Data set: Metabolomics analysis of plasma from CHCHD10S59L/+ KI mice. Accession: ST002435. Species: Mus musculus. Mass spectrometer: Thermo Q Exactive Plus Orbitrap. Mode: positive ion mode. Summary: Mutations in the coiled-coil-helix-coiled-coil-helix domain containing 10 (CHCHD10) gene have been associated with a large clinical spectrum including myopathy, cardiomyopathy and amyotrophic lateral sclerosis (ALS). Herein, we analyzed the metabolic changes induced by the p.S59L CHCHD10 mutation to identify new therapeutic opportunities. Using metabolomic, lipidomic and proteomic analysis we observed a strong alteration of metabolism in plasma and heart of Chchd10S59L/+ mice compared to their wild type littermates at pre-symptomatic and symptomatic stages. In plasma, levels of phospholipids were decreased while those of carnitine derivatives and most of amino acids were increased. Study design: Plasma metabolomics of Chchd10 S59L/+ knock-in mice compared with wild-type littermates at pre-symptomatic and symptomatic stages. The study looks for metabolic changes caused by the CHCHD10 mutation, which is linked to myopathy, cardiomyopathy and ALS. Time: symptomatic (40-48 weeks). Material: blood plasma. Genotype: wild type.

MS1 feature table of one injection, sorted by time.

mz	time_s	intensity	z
761.130	430	3.7e5	-
104.108	430	3.6e5	-
73.029	430	2.4e5	-
836.547	430	2.6e5	-
828.613	431	4.0e5	-
140.011	431	2.9e5	-
790.051	431	2.4e5	-
172.134	431	6.1e5	-
760.026	431	3.5e5	-
163.133	431	2.4e5	-
391.285	432	4.3e5	-
758.022	432	9.2e5	1
759.109	432	6.4e5	1
58.065	432	6.3e5	-
822.604	432	6.1e5	-
825.587	432	4.8e5	-
789.043	432	3.3e5	-
158.099	432	2.5e5	-
820.552	432	1.8e6	1
795.516	432	2.6e5	-
856.573	433	6.9e5	1
84.282	433	5.8e5	-
217.108	433	2.9e5	-
769.562	433	2.9e5	-
144.102	433	2.7e5	-
823.608	433	3.5e5	-
826.599	433	9.7e5	1
740.646	433	3.5e5	-
831.596	434	3.3e5	-
814.599	434	4.9e5	1
810.531	434	3.2e5	-
427.818	434	2.5e5	-
840.578	434	4.8e5	-
742.577	434	4.8e5	-
824.582	434	8.6e5	-
718.577	434	6.1e5	1
842.594	434	6.1e5	1
61.041	434	6.0e5	-
830.593	434	4.1e5	-
836.547	434	3.9e5	-
808.587	434	3.5e5	-
784.528	434	3.2e5	-
822.567	435	1.7e6	1
804.606	435	7.4e5	-
832.572	435	4.9e5	1
782.515	435	4.8e5	1
866.594	435	2.9e5	-
73.029	435	2.8e5	-
810.603	435	2.6e5	-
403.284	435	2.9e5	-
854.532	435	1.2e6	1
754.539	435	6.8e5	1
836.520	435	4.6e5	-
838.538	435	1.4e6	1
401.297	435	4.0e5	-
61.041	436	5.4e5	-
72.082	436	6.1e5	-
98.985	436	4.9e5	-
858.588	436	4.0e5	-
402.782	436	3.4e5	-
400.795	436	6.9e5	1
768.497	436	3.5e5	1
74.097	437	5.0e5	-
125.000	437	5.0e5	-
61.041	437	4.7e5	-
399.787	437	3.1e5	2
355.203	438	3.9e5	-
776.578	438	1.5e6	1
720.593	438	1.0e6	1
866.497	438	2.6e5	1
72.082	438	6.1e5	-
812.551	438	1.7e6	1
720.556	439	6.1e5	-
802.562	439	6.0e5	1
98.985	439	3.1e5	-
838.564	439	9.6e5	1
786.567	439	7.5e5	1
413.803	439	4.6e5	2
74.097	440	6.1e5	-
721.560	440	2.6e5	-
392.797	440	2.1e6	2
72.082	440	6.5e5	-
840.550	440	4.0e5	1
803.601	440	2.1e6	-
83.061	440	9.7e5	-
780.520	440	3.6e5	1
802.525	440	3.1e5	-
804.541	441	4.3e5	1
852.545	441	3.3e5	1
74.097	441	6.1e5	-
704.525	441	3.4e5	1
776.619	441	2.9e5	1
806.558	441	2.7e5	1
72.082	441	6.2e5	-
138.055	441	5.3e5	1
98.985	441	3.6e5	-
390.782	441	2.9e5	-
706.541	442	2.0e6	1
794.534	442	1.6e6	1
391.790	442	5.6e5	2
476.350	442	3.5e5	1
125.000	442	3.4e5	-
386.779	442	1.1e6	2
114.092	443	5.0e5	-
567.239	443	3.2e5	-
770.536	443	9.9e5	1
61.041	443	5.7e5	-
830.557	444	1.9e6	1
122.925	444	3.6e5	-
74.061	444	3.8e5	-
325.249	444	2.9e5	1
112.896	444	6.7e5	-
170.118	444	6.2e5	1
363.205	444	3.2e5	1
188.069	445	9.3e5	1
114.092	445	5.7e5	-
112.076	445	5.3e5	-
811.535	445	4.0e5	-
74.061	445	4.1e5	-
758.536	445	2.9e5	-
810.532	446	8.0e5	-
756.556	447	1.2e6	1
812.519	447	1.0e6	1
752.489	447	6.9e5	1
86.909	447	4.0e5	-
115.087	447	3.5e5	-
748.588	447	2.8e5	1
746.535	447	2.7e5	-
777.586	447	4.6e5	-
786.531	447	1.3e6	1
84.912	447	1.0e6	-
61.041	447	4.4e5	-
856.545	447	3.9e5	-
418.313	447	2.9e5	2
840.578	448	6.2e5	-
115.087	448	3.3e5	-
400.795	448	2.6e5	2
841.581	449	2.7e5	-
246.171	449	1.4e6	1
748.515	451	6.6e5	1
766.505	451	3.0e5	1
86.061	451	6.0e5	-
804.578	451	3.2e5	-
740.489	451	2.7e5	1
164.128	451	3.2e5	-
321.218	453	5.8e5	1
826.528	453	4.8e5	1
178.024	453	3.5e5	-
73.085	453	1.1e6	-
804.541	453	9.7e5	1
802.526	453	7.9e5	-
162.050	453	6.4e5	1
86.061	453	5.6e5	-
842.524	453	3.6e5	1
650.478	454	5.4e5	1
852.543	454	4.5e5	1
730.468	454	4.0e5	1
726.473	454	2.5e5	1
273.218	454	1.1e6	1
112.896	454	6.2e5	-
96.922	454	2.6e5	-
750.604	454	4.2e5	1
832.571	455	6.5e5	1
386.779	455	4.1e5	2
854.558	455	2.9e5	-
404.298	455	4.1e5	-
806.555	455	5.9e5	1
803.530	455	3.7e5	-
86.097	456	3.2e5	-
856.574	456	5.1e5	1
496.318	456	4.4e5	1
518.300	456	4.1e5	1
534.274	457	2.5e5	1
720.484	458	1.2e6	1
567.239	458	1.2e6	1
154.098	458	3.7e5	1
730.504	458	2.6e5	1
712.457	459	6.1e5	1
746.499	459	8.0e5	1
86.097	459	1.4e6	-
706.503	459	2.5e5	1
131.082	460	1.4e6	1
112.076	461	5.5e5	-
732.484	461	5.8e5	-
159.077	461	2.0e6	1
714.473	461	9.8e5	1
380.257	462	3.3e5	-
622.446	462	7.9e5	1
692.452	462	5.9e5	1
733.487	462	2.7e5	-
319.151	462	2.8e5	-
834.588	463	4.4e5	1
756.484	463	2.9e5	1
717.492	463	2.8e5	-
726.472	463	4.2e5	1
704.452	464	4.2e5	1
716.488	464	7.0e5	-
484.316	464	1.0e6	1
730.467	464	4.3e5	-
500.290	464	3.8e5	1
